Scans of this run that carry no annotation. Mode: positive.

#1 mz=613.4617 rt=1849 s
(578.5580,100)
(314.3321,58)
(340.2891,55)
(313.2961,46)
(557.3420,44)
(339.3110,39)
(501.4630,33)
(445.2841,27)
(262.2711,25)
(263.2531,22)
(95.0580,13)
(393.3781,9)
(265.2910,9)
(264.2721,9)

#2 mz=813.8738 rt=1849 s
(183.7980,100)
(86.9071,11)
(126.1530,6)
(182.9240,6)
(262.3280,6)
(612.6620,5)
(795.7840,4)
(104.9340,4)
(127.9871,3)

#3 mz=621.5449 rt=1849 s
(236.2601,100)
(237.1930,73)
(603.6091,70)
(265.2130,69)
(264.2630,64)
(339.2791,58)
(341.3401,38)
(337.2990,20)
(94.9980,17)
(282.3240,16)
(254.2190,16)
(253.2740,13)
(585.5540,13)
(283.3490,11)

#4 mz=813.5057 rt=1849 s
(184.0030,100)
(262.2921,8)
(795.7480,7)
(612.6840,7)
(99.0850,4)
(99.9950,4)
(86.0140,3)
(97.1230,2)
(736.6900,2)
(264.2111,2)
(95.1060,2)

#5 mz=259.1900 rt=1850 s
(217.0640,100)
(111.1311,97)
(101.0630,87)
(99.0640,73)
(55.0450,58)
(58.0180,57)
(135.0671,56)
(57.0591,56)
(175.0871,43)
(149.0220,43)
(96.9481,42)
(129.1360,41)
(172.9520,41)
(185.1711,40)

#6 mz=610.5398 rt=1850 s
(355.0870,100)
(575.5220,85)
(337.3281,40)
(311.1910,36)
(285.1441,34)
(339.3401,31)
(313.2930,29)
(239.2290,21)
(418.8570,13)
(592.6310,12)
(264.2890,11)
(91.0500,10)
(299.2940,10)
(81.0230,10)

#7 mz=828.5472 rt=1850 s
(184.0381,100)
(645.5621,15)
(185.0271,13)
(186.0440,5)
(124.9190,3)
(769.5090,3)

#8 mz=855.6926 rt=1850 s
(184.0941,100)
(185.0000,29)
(186.0920,16)
(86.0861,10)
(105.0820,3)
(672.7700,2)
(264.9491,2)

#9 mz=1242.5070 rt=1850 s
(652.6440,100)
(776.5450,77)
(777.7430,52)
(835.7491,48)
(653.5400,43)
(836.5360,20)
(183.9530,12)
(858.7100,11)
(777.1661,11)
(677.9551,9)
(86.1140,9)
(146.9610,8)
(873.8130,8)
(836.9120,7)

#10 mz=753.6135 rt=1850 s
(184.0600,100)
(184.9991,28)
(186.0591,11)
(570.6960,5)

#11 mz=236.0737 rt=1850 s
(219.0370,100)
(140.9581,58)
(95.1060,52)
(57.0381,37)
(180.1871,27)
(77.0330,15)
(179.0560,12)
(58.0140,10)
(104.0440,9)
(105.0141,8)
(59.0450,8)
(44.9160,4)
(107.1050,4)
(123.1350,4)

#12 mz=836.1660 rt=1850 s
(653.6940,100)
(184.0750,62)
(777.6331,57)
(652.6000,17)
(776.5980,9)
(146.9471,6)
(778.2520,3)
(185.1010,2)

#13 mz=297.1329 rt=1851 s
(227.0050,100)
(225.0551,37)
(56.9350,36)
(91.1050,36)
(81.0400,25)
(97.0760,22)
(72.9570,20)
(69.0550,20)
(226.0191,17)
(82.9630,15)
(229.0540,15)
(95.0170,14)
(121.1610,13)
(133.0741,13)

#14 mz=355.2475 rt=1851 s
(284.9670,100)
(72.9011,66)
(91.0540,60)
(57.0300,25)
(267.1041,17)
(269.0210,17)
(249.1690,16)
(277.1330,7)
(85.0670,7)
(221.1070,6)
(71.0100,6)
(165.1210,5)
(149.0771,5)
(147.1220,5)

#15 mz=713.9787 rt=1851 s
(382.7411,100)
(508.8760,78)
(576.8621,74)
(466.7800,66)
(424.9500,53)
(512.7551,48)
(540.7181,38)
(589.9470,37)
(481.8350,36)
(603.8510,34)
(439.7731,32)
(440.3291,27)
(562.6871,22)
(354.6911,20)

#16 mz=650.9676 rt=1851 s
(551.0440,100)
(508.8940,53)
(424.7000,40)
(382.8580,38)
(523.9020,33)
(582.9210,32)
(467.0050,30)
(354.6650,26)
(481.7460,17)
(399.1320,12)
(524.2480,10)
(397.6510,9)
(400.4911,9)
(358.7770,9)

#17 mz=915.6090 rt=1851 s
(635.3710,100)
(633.3540,27)
(634.4240,25)
(305.9370,23)
(688.5651,19)
(576.2631,13)
(183.9111,13)
(575.3611,12)
(871.4531,12)
(86.0770,9)
(452.3690,7)
(574.3140,6)
(734.7040,6)
(104.0391,6)

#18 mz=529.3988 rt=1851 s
(184.0081,100)
(511.4791,19)
(102.0870,7)
(86.0950,4)
(346.3711,4)

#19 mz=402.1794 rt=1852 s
(99.0201,100)
(226.0050,72)
(225.0161,68)
(296.0910,59)
(240.1280,44)
(239.0040,41)
(100.0250,37)
(222.1040,33)
(171.1440,27)
(221.0860,25)
(149.0870,25)
(314.2310,22)
(299.9110,20)
(90.9890,14)

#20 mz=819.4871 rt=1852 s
(184.0981,100)
(185.0840,16)
(760.6071,11)
(86.0331,8)
(636.5430,6)
(185.9590,5)
(87.1180,3)
(146.9160,2)
(124.9860,2)
(761.0150,2)

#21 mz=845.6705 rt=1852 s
(184.0730,100)
(185.0780,37)
(186.1390,19)
(86.0661,8)
(786.5600,4)
(124.9290,2)
(665.7571,2)
(264.2021,2)

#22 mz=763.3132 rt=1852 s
(184.1020,100)
(185.0840,30)
(186.0771,20)
(86.0220,4)
(286.2250,4)
(186.9721,3)

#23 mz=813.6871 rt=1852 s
(183.9140,100)
(86.9010,38)
(87.8790,13)
(104.9120,8)
(796.7680,4)
(106.0650,2)
(613.7090,2)

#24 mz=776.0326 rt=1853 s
(184.0950,100)
(511.0190,47)
(652.7310,40)
(468.8290,30)
(542.9280,25)
(315.2961,22)
(426.7480,20)
(384.9970,19)
(316.3070,18)
(578.9540,17)
(715.9870,17)
(483.9450,13)
(606.0020,13)
(514.5870,12)

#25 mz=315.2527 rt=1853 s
(139.0400,100)
(203.1330,100)
(121.1210,52)
(56.9931,35)
(70.9850,31)
(149.0480,27)
(185.1260,26)
(81.1021,21)
(97.1200,21)
(69.0540,19)
(54.9351,17)
(91.0790,17)
(92.0630,12)
(93.0380,12)

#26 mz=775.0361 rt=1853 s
(184.0710,100)
(315.3810,99)
(314.3880,61)
(509.8280,12)
(467.7770,10)
(185.1661,8)
(425.8410,8)
(86.1010,6)
(541.9090,6)
(577.9670,6)
(714.9200,4)
(184.8050,4)
(383.8140,4)
(592.4910,4)

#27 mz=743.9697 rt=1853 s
(184.0370,100)
(620.8560,69)
(538.9110,45)
(412.8090,26)
(496.9430,25)
(469.7590,23)
(454.7680,22)
(427.7640,22)
(511.7880,19)
(185.0020,13)
(484.7220,11)
(512.1810,10)
(702.0140,9)
(539.3160,9)

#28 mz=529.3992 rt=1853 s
(184.0011,100)
(104.0991,83)
(512.4120,30)
(184.9310,23)
(105.0820,16)
(369.3271,12)
(86.1041,6)
(369.8401,3)
(495.4320,3)
(60.0450,2)

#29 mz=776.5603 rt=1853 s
(652.6470,100)
(184.0710,18)
(146.9521,11)
(593.6141,10)
(717.5270,7)
(571.5650,5)
(612.6470,3)
(184.9881,3)
(316.2980,3)
(86.0900,3)

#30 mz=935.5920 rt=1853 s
(305.9510,100)
(306.9400,23)
(759.6290,18)
(206.0200,8)
(146.9710,6)
(183.9620,5)
(758.5260,4)
(207.1231,4)
(818.9170,4)
(650.5100,3)
(818.5991,3)
(782.6730,3)
(753.5110,3)
(289.7950,3)

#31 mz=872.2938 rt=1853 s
(184.0490,100)
(589.9810,49)
(828.3640,27)
(813.8651,24)
(83.0280,22)
(590.4440,20)
(97.0760,19)
(86.0671,18)
(689.6300,15)
(813.3980,14)
(146.8560,14)
(776.5150,13)
(831.4680,10)
(428.3470,10)

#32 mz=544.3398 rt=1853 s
(184.0421,100)
(104.0820,53)
(485.2390,20)
(355.3270,12)
(255.0911,6)
(383.3191,6)
(526.2451,4)
(527.2361,4)
(125.1460,3)
(379.2160,3)
(118.0711,3)
(339.0581,3)
(203.0490,3)
(109.0421,3)

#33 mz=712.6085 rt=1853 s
(571.6510,100)
(565.5261,62)
(425.2541,31)
(439.2240,17)
(95.0581,16)
(453.3220,15)
(439.5340,13)
(109.0501,12)
(184.1540,10)
(411.4160,9)
(83.1070,8)
(653.5541,7)
(570.4750,7)
(239.1311,6)

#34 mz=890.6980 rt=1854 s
(184.0880,100)
(607.3250,15)
(86.1040,10)
(185.0800,9)
(314.3531,8)
(806.6891,7)
(606.3580,7)
(607.6680,7)
(708.4921,5)
(709.0350,4)
(146.9670,3)
(262.0121,3)
(631.6700,3)
(306.1030,3)

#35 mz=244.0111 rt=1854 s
(83.0350,100)
(54.9390,76)
(72.9300,27)
(159.9411,23)
(216.0551,14)
(188.1391,10)
(112.0111,8)
(141.0740,8)
(225.9850,7)
(180.1740,6)
(56.9020,6)
(129.9910,5)
(114.0001,5)
(57.9870,4)

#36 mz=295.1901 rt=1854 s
(224.9960,100)
(72.9311,22)
(57.0340,16)
(227.0311,15)
(221.1700,5)
(277.1631,4)
(222.1310,4)
(193.1950,3)
(249.1640,3)
(161.1380,3)
(175.1581,2)
(83.0340,2)
(149.0690,2)
(68.9761,2)

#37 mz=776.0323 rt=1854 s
(184.0071,100)
(511.9230,77)
(652.6980,75)
(717.1550,45)
(606.9200,45)
(469.8550,44)
(543.8870,42)
(427.7371,37)
(653.7150,36)
(593.1021,33)
(484.9881,30)
(542.8820,22)
(184.9381,20)
(579.9210,19)

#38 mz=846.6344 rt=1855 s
(184.0410,100)
(787.6800,19)
(663.5950,16)
(86.0730,14)
(185.0940,13)
(186.0020,4)
(608.2380,3)
(239.1900,3)
(83.0800,2)
(641.6560,2)
(146.9221,2)
(564.8351,2)

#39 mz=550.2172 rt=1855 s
(384.8050,100)
(426.8200,54)
(468.8040,32)
(497.2841,27)
(356.8860,21)
(239.1030,16)
(241.0690,15)
(356.3710,15)
(221.9820,14)
(240.1020,13)
(221.1200,11)
(511.0900,11)
(225.9491,11)
(222.9050,9)

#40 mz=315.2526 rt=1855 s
(216.0600,100)
(56.9580,73)
(139.0691,61)
(140.0431,54)
(81.0880,54)
(256.0840,48)
(122.0610,39)
(204.1041,37)
(121.1330,32)
(203.0010,31)
(58.0371,28)
(176.0270,26)
(227.0560,25)
(69.0520,22)

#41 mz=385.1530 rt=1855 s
(226.9870,100)
(225.1040,53)
(148.9940,44)
(223.1061,33)
(241.2230,30)
(226.1350,29)
(245.9890,28)
(297.0701,28)
(298.0570,25)
(300.9860,22)
(99.0571,22)
(221.2030,20)
(228.9120,19)
(240.8890,19)

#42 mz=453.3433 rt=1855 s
(435.3150,100)
(95.1080,76)
(210.1190,31)
(209.2220,23)
(100.1330,17)
(336.3671,17)
(109.1240,15)
(85.0500,15)
(130.9950,13)
(263.2540,12)
(82.9760,12)
(66.9871,11)
(435.7700,11)
(323.0471,10)

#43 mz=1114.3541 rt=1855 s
(355.0830,100)
(358.9330,47)
(356.0970,45)
(299.0730,38)
(359.2400,36)
(284.8870,31)
(360.1120,25)
(269.0080,20)
(148.9400,19)
(221.1040,16)
(299.9850,16)
(239.0311,13)
(225.0430,13)
(430.2080,13)

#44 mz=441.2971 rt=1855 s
(99.0250,100)
(352.0431,32)
(385.1950,7)
(381.4140,6)
(265.2450,5)
(158.8991,5)
(180.9670,4)
(134.9881,3)
(95.1320,3)
(109.1210,3)
(111.0650,3)
(329.1010,3)
(153.0980,2)
(56.9800,2)

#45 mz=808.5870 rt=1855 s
(184.0811,100)
(625.5190,15)
(808.5980,10)
(749.5441,8)
(86.1111,6)
(146.9521,5)
(603.6180,4)
(262.2440,4)
(185.0150,2)
(628.6401,2)

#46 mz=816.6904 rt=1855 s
(184.1221,100)
(185.0690,27)
(186.1510,14)
(86.0861,5)
(125.0461,3)

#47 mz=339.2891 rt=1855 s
(68.9930,100)
(97.1131,85)
(82.9911,85)
(95.0800,79)
(56.9530,69)
(81.0421,61)
(109.1380,48)
(121.1520,46)
(135.1580,44)
(54.9991,40)
(71.0461,36)
(111.1121,36)
(66.9640,35)
(93.0010,24)

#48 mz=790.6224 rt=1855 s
(184.0621,100)
(185.0641,25)
(186.0421,14)
(86.0871,4)

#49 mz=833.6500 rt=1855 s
(650.6801,100)
(184.0791,45)
(774.6340,37)
(833.6561,22)
(86.0760,12)
(146.9561,12)
(653.5891,8)
(185.0180,7)
(649.5930,5)
(628.6030,5)
(773.5780,2)

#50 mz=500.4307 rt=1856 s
(73.9971,100)
(203.2260,12)
(202.8830,7)
(444.3100,6)
(102.1350,4)
(443.3141,3)
(185.2190,2)
(485.2600,2)
(175.1310,2)
(314.2230,2)

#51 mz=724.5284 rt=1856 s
(361.3621,100)
(600.5291,66)
(578.6271,54)
(364.1850,47)
(146.9830,45)
(108.9830,26)
(117.1400,23)
(183.9790,20)
(541.6010,19)
(665.3420,18)
(171.0980,17)
(119.1050,16)
(93.1041,15)
(69.0300,15)

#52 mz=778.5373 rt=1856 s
(654.6201,100)
(184.0211,60)
(595.5710,37)
(146.9510,23)
(719.5790,20)
(573.6310,15)
(387.1181,13)
(653.6550,12)
(637.6771,10)
(142.0630,10)
(614.7080,6)
(184.9400,6)
(262.2821,5)
(761.2000,5)

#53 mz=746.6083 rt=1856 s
(184.1611,100)
(185.0141,21)
(623.6230,7)
(606.6050,4)
(86.1011,4)
(287.2121,3)
(147.0301,3)
(183.7820,3)
(262.2671,2)
(286.1960,2)

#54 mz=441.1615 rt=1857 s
(99.0420,100)
(352.0290,30)
(381.3490,19)
(158.9910,17)
(385.0130,10)
(152.9940,9)
(109.0690,9)
(181.0710,8)
(356.9450,8)
(370.7610,7)
(81.0500,7)
(265.2201,7)
(315.0110,6)
(328.9050,6)

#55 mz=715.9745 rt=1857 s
(511.0100,100)
(384.7101,57)
(426.8020,53)
(468.8160,46)
(578.9060,45)
(441.7460,34)
(542.9340,30)
(606.0101,29)
(483.8150,28)
(514.8620,28)
(399.6740,25)
(495.7640,17)
(564.7391,16)
(521.9051,13)

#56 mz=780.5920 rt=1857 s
(184.0370,100)
(597.5740,92)
(721.4670,45)
(146.9570,39)
(575.5850,30)
(86.0950,21)
(465.4440,2)
(95.0850,2)
(71.0100,2)
(361.3430,2)

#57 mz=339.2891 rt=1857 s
(56.9440,100)
(68.9810,91)
(83.0100,65)
(97.0420,53)
(80.9971,49)
(213.2090,43)
(71.0350,39)
(121.0700,38)
(100.0431,38)
(96.1280,35)
(95.0500,35)
(111.1410,34)
(182.1801,34)
(70.0800,33)

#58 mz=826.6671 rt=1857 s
(184.1221,100)
(645.5551,31)
(185.0701,16)
(769.4791,7)
(86.0390,5)
(146.9720,4)
(623.5340,4)
(186.0600,3)
(125.0030,2)

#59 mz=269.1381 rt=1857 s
(99.0670,100)
(100.0520,50)
(56.9661,46)
(54.9510,33)
(71.0240,25)
(85.0531,12)
(97.0291,11)
(158.0661,11)
(88.0530,9)
(109.1380,9)
(227.8121,9)
(55.9041,8)
(252.1191,8)
(68.9040,8)

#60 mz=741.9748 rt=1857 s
(184.0600,100)
(618.7930,65)
(509.8980,55)
(410.8110,53)
(536.8021,37)
(452.7151,32)
(495.1330,31)
(481.7910,26)
(537.1620,23)
(468.2461,21)
(185.9631,20)
(467.7740,18)
(523.5730,16)
(382.8141,15)

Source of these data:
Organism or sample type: Homo sapiens
MS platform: Orbitrap Eclipse
Study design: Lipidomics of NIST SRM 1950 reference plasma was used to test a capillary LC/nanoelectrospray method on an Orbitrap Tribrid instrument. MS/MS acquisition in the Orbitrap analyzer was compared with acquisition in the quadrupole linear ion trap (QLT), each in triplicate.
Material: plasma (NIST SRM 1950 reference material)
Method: MS/MS in quadrupole linear ion trap
Study: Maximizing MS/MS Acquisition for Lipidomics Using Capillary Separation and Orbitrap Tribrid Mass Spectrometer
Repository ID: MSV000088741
